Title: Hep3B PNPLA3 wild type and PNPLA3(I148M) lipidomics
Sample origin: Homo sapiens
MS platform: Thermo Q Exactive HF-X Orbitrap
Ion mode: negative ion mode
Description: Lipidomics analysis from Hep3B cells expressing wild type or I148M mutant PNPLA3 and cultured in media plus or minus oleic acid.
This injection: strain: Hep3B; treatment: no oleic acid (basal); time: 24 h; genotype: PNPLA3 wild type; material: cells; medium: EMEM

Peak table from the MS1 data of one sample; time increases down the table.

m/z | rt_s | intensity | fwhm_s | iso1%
214.3629 | 1408 | 6.0e4 | 18 | -
713.5380 | 1411 | 5.0e4 | 69 | -
329.2334 | 1414 | 4.1e4 | 57 | -
556.5022 | 1415 | 1.8e5 | 186 | -
248.8857 | 1416 | 4.5e4 | 49 | -
569.5156 | 1417 | 8.9e4 | 118 | -
703.5909 | 1417 | 5.1e4 | 48 | -
248.9724 | 1417 | 2.2e5 | 104 | -
457.3885 | 1418 | 8.4e4 | 158 | -
214.3590 | 1418 | 6.9e4 | 8 | -
744.5990 | 1420 | 1.1e5 | 149 | -
612.5654 | 1420 | 1.1e5 | 154 | -
1011.8715 | 1420 | 1.0e5 | 152 | -
778.6378 | 1422 | 6.1e4 | 36 | -
299.9798 | 1422 | 4.7e4 | 44 | -
715.6138 | 1423 | 9.2e4 | 44 | -
1142.8458 | 1424 | 4.3e4 | 37 | -
213.9106 | 1425 | 7.9e4 | 186 | -
541.4644 | 1425 | 6.1e4 | 79 | -
485.4200 | 1426 | 1.3e5 | 186 | -
795.5881 | 1428 | 5.5e4 | 39 | -
249.0305 | 1429 | 5.0e4 | 27 | -
500.4390 | 1429 | 1.4e5 | 186 | -
770.5746 | 1430 | 7.1e4 | 99 | -
724.6896 | 1432 | 4.5e4 | 104 | -
742.6323 | 1434 | 5.3e4 | 99 | -
214.3632 | 1438 | 6.1e4 | 20 | -
727.6486 | 1439 | 8.4e4 | 150 | -
499.4184 | 1439 | 4.6e4 | 148 | -
1029.8731 | 1439 | 9.3e4 | 158 | -
569.4949 | 1439 | 4.1e4 | 16 | -
1027.8666 | 1440 | 3.2e5 | 194 | -
440.4192 | 1440 | 8.8e4 | 179 | -
639.5943 | 1441 | 1.5e5 | 156 | -
701.5845 | 1442 | 3.3e5 | 181 | -
726.6454 | 1442 | 3.0e5 | 194 | -
425.4003 | 1442 | 2.1e5 | 221 | -
723.6862 | 1442 | 7.4e4 | 17 | -
248.9451 | 1442 | 6.2e4 | 12 | -
249.0334 | 1442 | 5.9e4 | 15 | -
525.4710 | 1442 | 5.8e4 | 145 | -
486.4231 | 1442 | 5.6e4 | 99 | -
584.5341 | 1443 | 1.4e5 | 156 | -
513.4337 | 1443 | 6.0e4 | 40 | -
203.9286 | 1443 | 5.5e4 | 6 | -
570.5180 | 1443 | 4.5e4 | 33 | -
774.6443 | 1443 | 4.1e4 | 37 | -
513.4520 | 1444 | 1.4e5 | 155 | -
668.6268 | 1444 | 6.9e4 | 105 | -
711.6543 | 1446 | 4.1e4 | 103 | -
1097.8603 | 1448 | 4.8e4 | 14 | -
720.5901 | 1452 | 7.1e4 | 98 | -
1095.8536 | 1453 | 1.1e5 | 97 | -
841.6270 | 1453 | 5.0e4 | 22 | -
798.6064 | 1454 | 3.5e5 | 99 | -
1028.8698 | 1454 | 2.2e5 | 225 | -
667.6256 | 1454 | 1.1e5 | 156 | -
657.4748 | 1455 | 7.2e4 | 98 | -
214.3635 | 1455 | 6.5e4 | 4 | -
1142.8462 | 1455 | 4.6e4 | 56 | -
1080.8619 | 1456 | 4.1e4 | 17 | -
455.4108 | 1458 | 8.0e4 | 219 | -
740.8474 | 1458 | 4.2e4 | 30 | -
611.5627 | 1458 | 2.1e5 | 186 | -
569.4948 | 1458 | 4.9e4 | 16 | -
499.4358 | 1459 | 3.6e5 | 186 | -
583.5310 | 1459 | 3.1e5 | 186 | -
609.5585 | 1459 | 1.8e5 | 185 | -
640.5959 | 1459 | 8.0e4 | 155 | -
249.0349 | 1459 | 5.1e4 | 18 | -
471.4043 | 1461 | 6.9e4 | 186 | 41
248.9451 | 1461 | 5.6e4 | 11 | -
529.4719 | 1461 | 4.6e4 | 27 | -
691.6976 | 1461 | 4.2e4 | 44 | -
483.4421 | 1463 | 9.8e4 | 180 | -
1017.8374 | 1463 | 5.3e4 | 43 | -
541.4851 | 1464 | 1.2e5 | 157 | -
649.5122 | 1466 | 7.3e4 | 77 | -
557.5037 | 1466 | 4.7e4 | 20 | -
764.6082 | 1468 | 4.3e4 | 80 | -
795.6349 | 1471 | 4.7e4 | 97 | -
721.5865 | 1472 | 5.1e4 | 79 | -
249.0311 | 1472 | 4.6e4 | 41 | -
812.5857 | 1473 | 5.0e4 | 98 | -
677.5441 | 1476 | 7.0e4 | 98 | -
781.6080 | 1476 | 6.4e4 | 28 | -
214.3592 | 1477 | 6.9e4 | 6 | -
716.6162 | 1478 | 4.8e4 | 28 | -
625.5780 | 1479 | 4.4e4 | 11 | -
816.6073 | 1479 | 4.1e4 | 76 | -
794.6329 | 1480 | 1.3e5 | 98 | -
825.6326 | 1480 | 4.5e4 | 72 | -
608.6075 | 1480 | 4.3e4 | 41 | -
811.5822 | 1481 | 9.1e4 | 97 | -
629.4432 | 1482 | 6.1e4 | 87 | -
585.5348 | 1482 | 4.0e4 | 22 | -
769.5705 | 1482 | 1.3e5 | 98 | -
398.3722 | 1482 | 5.0e4 | 86 | -
248.8855 | 1483 | 4.1e4 | 19 | -
1096.8571 | 1485 | 7.9e4 | 122 | -
514.4546 | 1485 | 5.1e4 | 51 | -
248.9724 | 1486 | 1.8e5 | 26 | -
736.5856 | 1486 | 1.4e5 | 184 | -
1141.8426 | 1486 | 6.3e4 | 11 | -
685.5059 | 1486 | 5.6e4 | 39 | 69
737.5807 | 1487 | 1.3e5 | 177 | 48
717.6113 | 1487 | 4.2e4 | 65 | -
799.6098 | 1488 | 1.0e5 | 99 | -
369.3375 | 1488 | 4.5e4 | 52 | -
214.3620 | 1489 | 7.4e4 | 35 | -
748.6194 | 1489 | 7.3e4 | 169 | -
1012.8747 | 1490 | 8.0e4 | 77 | -
681.6157 | 1491 | 5.4e4 | 16 | -
1079.8580 | 1491 | 5.3e4 | 15 | -
553.5024 | 1491 | 4.6e4 | 94 | -
861.5928 | 1492 | 1.1e5 | 96 | -
777.6344 | 1492 | 1.0e5 | 97 | -
841.6272 | 1492 | 4.5e4 | 36 | -
839.6190 | 1492 | 1.2e5 | 99 | -
743.6325 | 1492 | 4.3e4 | 139 | -
719.5869 | 1493 | 1.3e5 | 100 | -
735.5822 | 1494 | 3.1e5 | 156 | -
762.6013 | 1494 | 2.2e5 | 151 | -
793.6295 | 1495 | 3.0e5 | 98 | -
248.9726 | 1495 | 1.6e5 | 15 | -
566.5602 | 1495 | 5.8e4 | 46 | -
823.6235 | 1496 | 4.5e4 | 74 | -
815.6046 | 1497 | 1.6e5 | 97 | -
249.0314 | 1497 | 4.2e4 | 9 | -
763.6048 | 1498 | 1.2e5 | 97 | -
840.6219 | 1499 | 7.9e4 | 83 | -
843.5930 | 1500 | 3.0e5 | 40 | 62
815.5621 | 1500 | 5.8e4 | 18 | -
862.5948 | 1500 | 4.0e4 | 9 | -
236.9301 | 1502 | 3.0e5 | 7 | -
656.8859 | 1502 | 2.7e5 | 5 | 13
204.9400 | 1502 | 2.5e5 | 6 | -
233.9304 | 1502 | 2.2e5 | 14 | -
234.9292 | 1502 | 2.0e5 | 9 | -
724.8734 | 1502 | 1.8e5 | 5 | -
238.9319 | 1502 | 1.7e5 | 18 | -
230.9314 | 1502 | 1.6e5 | 9 | -
202.9392 | 1502 | 1.5e5 | 9 | -
232.9302 | 1502 | 1.3e5 | 24 | 15
206.9421 | 1502 | 1.1e5 | 5 | -
792.8611 | 1502 | 1.1e5 | 5 | -
203.9406 | 1502 | 8.2e4 | 8 | -
860.8482 | 1502 | 6.7e4 | 4 | -
274.0880 | 1502 | 5.8e4 | 14 | -
229.0900 | 1502 | 4.5e4 | 10 | -
876.8231 | 1502 | 4.3e4 | 6 | -
242.4979 | 1502 | 4.3e4 | 63 | -
400.9094 | 1502 | 3.7e5 | 5 | -
536.8843 | 1502 | 2.6e5 | 5 | -
468.8968 | 1502 | 2.5e5 | 5 | -
604.8721 | 1502 | 2.1e5 | 5 | -
582.8801 | 1502 | 2.0e5 | 5 | 11
367.9067 | 1502 | 1.7e5 | 7 | 13
672.8601 | 1502 | 1.4e5 | 5 | -
650.8678 | 1502 | 1.2e5 | 5 | 15
740.8474 | 1502 | 1.1e5 | 4 | -
634.8912 | 1502 | 8.9e4 | 5 | -
435.8944 | 1502 | 8.9e4 | 6 | -
371.9011 | 1502 | 8.8e4 | 7 | -
718.8555 | 1502 | 7.8e4 | 5 | 29
786.8428 | 1502 | 6.6e4 | 5 | -
439.8887 | 1502 | 6.1e4 | 8 | -
808.8354 | 1502 | 5.8e4 | 6 | -
506.9820 | 1502 | 4.8e4 | 12 | -
507.8757 | 1502 | 4.8e4 | 5 | -
702.8791 | 1502 | 4.7e4 | 6 | -
666.8420 | 1502 | 4.6e4 | 6 | -
386.9398 | 1502 | 4.2e4 | 4 | -
734.8303 | 1502 | 4.2e4 | 4 | -
264.9345 | 1503 | 3.5e5 | 5 | -
446.9057 | 1503 | 3.1e5 | 6 | 8
514.8928 | 1503 | 2.4e5 | 5 | 10
430.9282 | 1503 | 2.2e5 | 5 | 26
498.9163 | 1503 | 1.6e5 | 5 | 18
288.1400 | 1503 | 1.6e5 | 10 | 16
566.9035 | 1503 | 1.2e5 | 5 | 26
328.9037 | 1503 | 1.0e5 | 5 | -
362.8757 | 1503 | 9.1e4 | 13 | 37
394.8922 | 1503 | 8.9e4 | 5 | -
462.8799 | 1503 | 7.7e4 | 4 | -
336.9416 | 1503 | 7.3e4 | 6 | -
326.9050 | 1503 | 7.3e4 | 5 | -
303.9136 | 1503 | 6.9e4 | 8 | -
492.8987 | 1503 | 6.8e4 | 5 | -
396.8912 | 1503 | 6.7e4 | 6 | -
530.8671 | 1503 | 6.3e4 | 6 | -
620.8461 | 1503 | 6.2e4 | 4 | -
598.8548 | 1503 | 6.1e4 | 5 | -
552.8587 | 1503 | 5.5e4 | 6 | -
416.8833 | 1503 | 5.3e4 | 4 | -
540.9044 | 1503 | 5.1e4 | 5 | -
268.9543 | 1503 | 5.1e4 | 5 | -
484.8707 | 1503 | 5.0e4 | 4 | -
340.9464 | 1503 | 5.0e4 | 4 | -
560.8857 | 1503 | 4.9e4 | 6 | -
